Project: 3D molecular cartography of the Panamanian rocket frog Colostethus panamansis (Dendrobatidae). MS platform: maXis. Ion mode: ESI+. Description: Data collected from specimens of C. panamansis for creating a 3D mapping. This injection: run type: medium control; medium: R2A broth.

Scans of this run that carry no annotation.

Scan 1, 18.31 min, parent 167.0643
[105.960,28%]
[107.079,35%]
[114.959,23%]
[120.974,23%]
[121.117,31%]
[123.082,22%]
[132.979,26%]
[133.014,91%]
[151.024,100%]
[152.024,38%]

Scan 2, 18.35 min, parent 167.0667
[115.002,22%]
[124.083,34%]
[133.013,36%]
[141.067,27%]
[149.043,19%]
[151.025,100%]
[152.031,31%]

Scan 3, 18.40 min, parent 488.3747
[97.100,5%]
[149.063,8%]
[180.029,6%]
[303.107,6%]
[389.061,6%]
[399.262,8%]
[444.349,100%]
[445.345,15%]
[446.300,5%]
[446.349,19%]

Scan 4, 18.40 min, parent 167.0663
[105.020,29%]
[106.038,24%]
[117.002,34%]
[133.019,32%]
[134.963,21%]
[135.005,24%]
[151.027,100%]
[152.021,44%]
[153.023,45%]

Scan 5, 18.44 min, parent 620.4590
[331.953,13%]
[351.962,9%]
[393.970,21%]
[413.975,15%]
[415.973,13%]
[455.987,22%]
[475.994,22%]
[477.989,44%]
[540.007,100%]
[558.019,31%]

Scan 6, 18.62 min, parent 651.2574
[99.044,3%]
[107.085,6%]
[133.089,4%]
[209.068,3%]
[311.297,4%]
[313.098,3%]
[337.104,100%]
[338.107,16%]
[339.109,6%]
[358.165,3%]

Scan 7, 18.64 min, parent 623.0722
[331.951,12%]
[351.958,12%]
[393.970,26%]
[413.975,14%]
[415.972,13%]
[455.988,19%]
[475.991,26%]
[477.988,41%]
[540.005,100%]
[558.016,36%]

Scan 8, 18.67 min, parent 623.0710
[331.950,15%]
[393.966,25%]
[413.973,15%]
[415.969,15%]
[455.982,21%]
[475.988,26%]
[477.986,40%]
[540.004,100%]
[541.006,13%]
[558.014,37%]

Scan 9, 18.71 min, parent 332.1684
[105.033,38%]
[119.084,5%]
[133.044,6%]
[149.059,100%]
[149.102,6%]
[150.062,10%]
[151.064,6%]
[152.070,5%]
[193.134,5%]
[225.049,7%]

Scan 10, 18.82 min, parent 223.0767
[112.078,33%]
[120.962,31%]
[151.086,35%]
[151.128,31%]
[156.968,31%]
[178.964,31%]
[193.983,30%]
[196.100,33%]
[207.030,100%]
[208.030,42%]

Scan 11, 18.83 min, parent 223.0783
[123.053,40%]
[125.961,36%]
[128.069,54%]
[134.976,42%]
[151.027,36%]
[187.957,36%]
[191.002,50%]
[207.037,66%]
[209.012,100%]
[221.132,33%]

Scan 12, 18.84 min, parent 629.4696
[141.097,41%]
[161.063,35%]
[232.211,36%]
[293.168,36%]
[307.161,38%]
[337.104,35%]
[363.171,100%]
[466.316,34%]
[517.251,39%]
[572.424,42%]

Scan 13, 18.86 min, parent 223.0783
[137.960,56%]
[178.084,54%]
[190.990,54%]
[192.002,48%]
[207.034,53%]
[207.099,55%]
[208.991,42%]
[209.015,100%]
[210.011,58%]
[218.007,49%]

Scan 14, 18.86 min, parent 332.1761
[95.085,7%]
[105.033,14%]
[137.051,5%]
[149.059,100%]
[150.063,16%]
[165.089,5%]
[167.118,6%]
[173.136,8%]
[225.036,5%]
[279.231,6%]

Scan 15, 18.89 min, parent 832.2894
[221.088,16%]
[225.042,21%]
[239.095,17%]
[240.096,15%]
[299.062,34%]
[300.061,19%]
[355.068,100%]
[359.030,28%]
[360.028,17%]
[429.086,27%]

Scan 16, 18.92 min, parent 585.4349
[111.046,19%]
[123.042,34%]
[311.290,21%]
[319.138,100%]
[337.102,22%]
[375.104,23%]
[545.642,20%]
[558.020,27%]
[559.036,19%]
[583.274,48%]

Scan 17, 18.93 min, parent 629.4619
[154.099,76%]
[238.118,66%]
[253.222,63%]
[293.177,80%]
[313.307,72%]
[337.103,77%]
[383.204,62%]
[522.897,57%]
[568.365,92%]
[571.423,100%]

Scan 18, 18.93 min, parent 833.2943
[167.053,16%]
[239.096,25%]
[240.097,16%]
[299.066,36%]
[355.069,100%]
[356.068,22%]
[359.023,25%]
[415.037,24%]
[429.083,18%]
[503.105,20%]

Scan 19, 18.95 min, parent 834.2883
[167.054,46%]
[225.045,22%]
[239.099,40%]
[281.053,22%]
[299.063,60%]
[300.065,21%]
[355.069,100%]
[356.069,61%]
[357.068,40%]
[359.031,22%]

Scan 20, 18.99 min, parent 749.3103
[239.132,79%]
[281.108,88%]
[287.103,79%]
[315.115,89%]
[356.144,85%]
[657.260,83%]
[659.278,83%]
[659.316,78%]
[705.076,100%]
[747.492,83%]

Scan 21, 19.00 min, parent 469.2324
[103.121,57%]
[118.068,61%]
[163.070,100%]
[174.967,55%]
[229.054,61%]
[237.117,76%]
[267.152,57%]
[269.159,69%]
[276.128,69%]
[280.187,63%]

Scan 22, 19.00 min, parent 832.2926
[221.084,22%]
[225.042,23%]
[239.094,90%]
[281.052,21%]
[299.060,83%]
[355.072,100%]
[356.071,48%]
[357.072,28%]
[415.037,42%]
[418.992,22%]

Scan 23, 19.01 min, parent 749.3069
[169.096,53%]
[245.987,47%]
[261.142,53%]
[326.106,49%]
[376.172,47%]
[424.114,56%]
[483.144,52%]
[659.263,100%]
[681.277,52%]
[747.499,54%]

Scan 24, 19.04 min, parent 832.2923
[167.053,34%]
[225.042,24%]
[239.095,86%]
[285.009,22%]
[299.057,100%]
[300.061,35%]
[355.072,99%]
[356.070,31%]
[357.068,23%]
[359.023,37%]

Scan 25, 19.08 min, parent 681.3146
[211.089,16%]
[300.288,14%]
[337.102,55%]
[365.133,100%]
[366.140,15%]
[367.237,13%]
[546.277,16%]
[591.279,66%]
[592.277,16%]
[635.263,35%]

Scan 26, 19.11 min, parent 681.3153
[131.067,11%]
[201.136,10%]
[337.103,77%]
[338.103,32%]
[363.203,10%]
[365.136,100%]
[366.141,15%]
[591.276,19%]
[635.267,29%]
[679.467,22%]

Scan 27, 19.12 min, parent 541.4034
[193.088,27%]
[195.105,24%]
[206.162,21%]
[219.076,22%]
[243.109,35%]
[275.114,100%]
[367.165,21%]
[428.291,21%]
[429.221,21%]
[483.361,34%]

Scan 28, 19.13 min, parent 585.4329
[183.060,9%]
[232.980,6%]
[312.295,10%]
[319.137,52%]
[320.145,9%]
[337.113,6%]
[527.383,13%]
[528.389,7%]
[558.015,7%]
[583.275,100%]

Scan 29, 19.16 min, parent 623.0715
[331.953,13%]
[393.970,30%]
[413.977,14%]
[415.972,16%]
[455.989,18%]
[475.993,29%]
[477.987,38%]
[540.008,100%]
[541.013,12%]
[558.015,38%]

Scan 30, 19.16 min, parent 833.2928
[167.055,22%]
[225.045,19%]
[239.093,45%]
[281.054,13%]
[299.062,58%]
[355.070,100%]
[356.072,28%]
[357.071,17%]
[359.029,16%]
[415.035,20%]

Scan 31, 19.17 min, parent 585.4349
[209.080,9%]
[287.155,9%]
[290.933,13%]
[313.297,9%]
[319.135,78%]
[320.143,22%]
[339.210,8%]
[527.402,21%]
[558.018,16%]
[583.270,100%]

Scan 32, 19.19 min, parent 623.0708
[331.952,15%]
[351.960,14%]
[393.970,31%]
[413.976,14%]
[455.989,24%]
[475.995,31%]
[477.990,46%]
[540.005,100%]
[541.012,13%]
[558.017,33%]

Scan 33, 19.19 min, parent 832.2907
[167.055,28%]
[225.041,20%]
[239.094,61%]
[240.097,22%]
[285.014,20%]
[299.063,67%]
[355.070,100%]
[356.069,39%]
[359.028,34%]
[415.036,21%]

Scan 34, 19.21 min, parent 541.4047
[275.109,100%]
[276.119,24%]
[282.281,9%]
[288.068,6%]
[310.908,5%]
[319.025,6%]
[381.285,5%]
[461.284,8%]
[483.369,29%]
[484.374,15%]

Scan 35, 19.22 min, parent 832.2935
[167.054,27%]
[239.094,58%]
[299.061,57%]
[300.062,14%]
[355.072,100%]
[356.070,35%]
[357.066,14%]
[359.027,23%]
[415.036,22%]
[429.086,13%]

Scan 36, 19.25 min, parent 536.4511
[221.118,5%]
[273.141,6%]
[281.301,4%]
[282.278,10%]
[299.301,8%]
[311.294,100%]
[312.299,16%]
[313.309,4%]
[337.102,5%]
[369.230,4%]

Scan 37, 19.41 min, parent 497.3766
[111.082,93%]
[137.057,69%]
[203.091,62%]
[221.133,61%]
[231.088,100%]
[233.226,62%]
[251.118,74%]
[313.244,58%]
[439.332,99%]
[451.248,62%]

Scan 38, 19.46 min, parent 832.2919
[167.056,28%]
[225.043,20%]
[239.095,52%]
[299.062,67%]
[300.061,20%]
[355.071,100%]
[356.071,37%]
[357.070,20%]
[359.027,26%]
[415.036,24%]

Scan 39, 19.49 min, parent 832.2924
[167.055,25%]
[239.095,52%]
[299.061,59%]
[300.060,14%]
[355.070,100%]
[356.072,27%]
[357.069,13%]
[359.028,21%]
[415.038,17%]
[429.090,13%]

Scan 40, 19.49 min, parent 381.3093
[112.075,19%]
[206.114,15%]
[207.119,14%]
[236.133,31%]
[291.168,100%]
[292.170,12%]
[308.223,16%]
[322.204,15%]
[336.223,41%]
[337.233,16%]

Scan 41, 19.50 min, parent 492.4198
[183.065,3%]
[191.148,4%]
[218.217,3%]
[311.295,100%]
[312.293,17%]
[313.301,3%]
[333.160,3%]
[444.362,4%]
[446.333,4%]
[447.358,4%]

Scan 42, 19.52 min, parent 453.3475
[135.045,78%]
[156.969,89%]
[169.027,74%]
[214.982,73%]
[237.072,81%]
[251.125,100%]
[324.267,73%]
[344.168,71%]
[439.037,75%]
[450.423,71%]

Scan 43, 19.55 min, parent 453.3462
[119.086,85%]
[240.037,70%]
[260.187,83%]
[299.155,77%]
[327.170,77%]
[337.074,73%]
[337.167,82%]
[413.244,81%]
[450.341,100%]
[451.311,77%]

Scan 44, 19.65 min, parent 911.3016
[223.067,18%]
[299.061,34%]
[355.071,48%]
[356.070,23%]
[357.070,25%]
[360.032,16%]
[371.100,26%]
[373.110,21%]
[429.085,19%]
[554.007,100%]

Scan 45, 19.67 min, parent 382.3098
[112.072,21%]
[126.092,17%]
[149.059,18%]
[225.164,25%]
[234.113,100%]
[235.113,20%]
[291.170,57%]
[292.170,28%]
[336.192,15%]
[336.229,96%]

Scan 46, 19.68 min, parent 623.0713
[308.297,14%]
[393.971,21%]
[413.976,19%]
[415.971,17%]
[455.989,22%]
[475.990,27%]
[477.987,33%]
[540.007,100%]
[541.013,11%]
[558.019,33%]

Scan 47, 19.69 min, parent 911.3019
[285.009,18%]
[299.061,40%]
[355.073,100%]
[356.071,25%]
[357.066,34%]
[359.030,27%]
[371.103,19%]
[373.086,20%]
[429.090,15%]
[554.003,26%]

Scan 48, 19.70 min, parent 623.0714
[308.296,20%]
[331.953,17%]
[393.969,23%]
[413.979,20%]
[455.989,24%]
[475.995,25%]
[477.989,40%]
[540.007,100%]
[541.005,14%]
[558.020,31%]

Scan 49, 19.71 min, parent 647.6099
[140.975,10%]
[175.076,10%]
[175.967,10%]
[192.983,12%]
[269.137,11%]
[311.204,11%]
[337.101,100%]
[365.139,14%]
[395.263,12%]
[587.549,12%]

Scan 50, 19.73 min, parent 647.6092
[158.977,21%]
[192.988,15%]
[299.129,9%]
[309.130,17%]
[337.104,100%]
[357.092,18%]
[365.140,9%]
[396.264,21%]
[588.553,9%]
[645.562,10%]

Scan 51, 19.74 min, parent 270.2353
[95.087,11%]
[133.087,5%]
[140.107,20%]
[165.090,5%]
[167.116,17%]
[168.104,24%]
[202.139,7%]
[207.150,29%]
[225.158,100%]
[226.143,22%]

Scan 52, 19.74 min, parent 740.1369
[125.058,25%]
[155.069,29%]
[202.083,29%]
[242.138,100%]
[256.151,26%]
[323.174,16%]
[406.319,17%]
[425.212,25%]
[576.370,16%]
[737.443,18%]

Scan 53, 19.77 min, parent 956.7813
[139.069,4%]
[227.201,100%]
[228.207,24%]
[255.233,100%]
[256.234,23%]
[271.234,4%]
[272.221,4%]
[299.261,6%]
[421.329,4%]
[641.338,4%]

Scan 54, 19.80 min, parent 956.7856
[227.203,100%]
[228.202,18%]
[235.133,4%]
[255.230,68%]
[256.235,15%]
[265.160,5%]
[299.256,5%]
[327.138,4%]
[403.286,4%]
[554.020,5%]

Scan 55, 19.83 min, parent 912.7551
[101.071,6%]
[227.200,100%]
[228.202,21%]
[255.232,83%]
[256.237,18%]
[355.068,8%]
[356.068,9%]
[357.065,8%]
[371.107,5%]
[373.082,5%]

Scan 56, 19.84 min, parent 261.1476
[108.079,67%]
[135.089,49%]
[135.120,53%]
[145.099,51%]
[167.073,100%]
[177.031,62%]
[201.101,58%]
[202.157,51%]
[205.150,57%]
[259.190,58%]

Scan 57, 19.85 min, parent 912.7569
[173.157,6%]
[227.202,81%]
[228.205,13%]
[255.233,100%]
[256.233,14%]
[355.069,11%]
[356.074,4%]
[357.069,5%]
[360.039,6%]
[553.998,4%]

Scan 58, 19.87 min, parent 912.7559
[227.201,97%]
[228.206,16%]
[255.233,100%]
[256.239,12%]
[271.227,5%]
[304.025,4%]
[355.072,8%]
[356.072,5%]
[361.035,6%]
[909.579,4%]

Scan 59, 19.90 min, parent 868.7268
[195.081,4%]
[205.141,5%]
[208.142,5%]
[227.201,100%]
[228.207,8%]
[255.232,80%]
[256.237,15%]
[275.158,5%]
[280.261,6%]
[459.350,5%]

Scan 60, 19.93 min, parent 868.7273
[198.854,3%]
[227.200,100%]
[228.204,8%]
[255.231,90%]
[256.235,11%]
[271.232,4%]
[299.258,3%]
[359.276,3%]
[365.139,3%]
[553.998,4%]
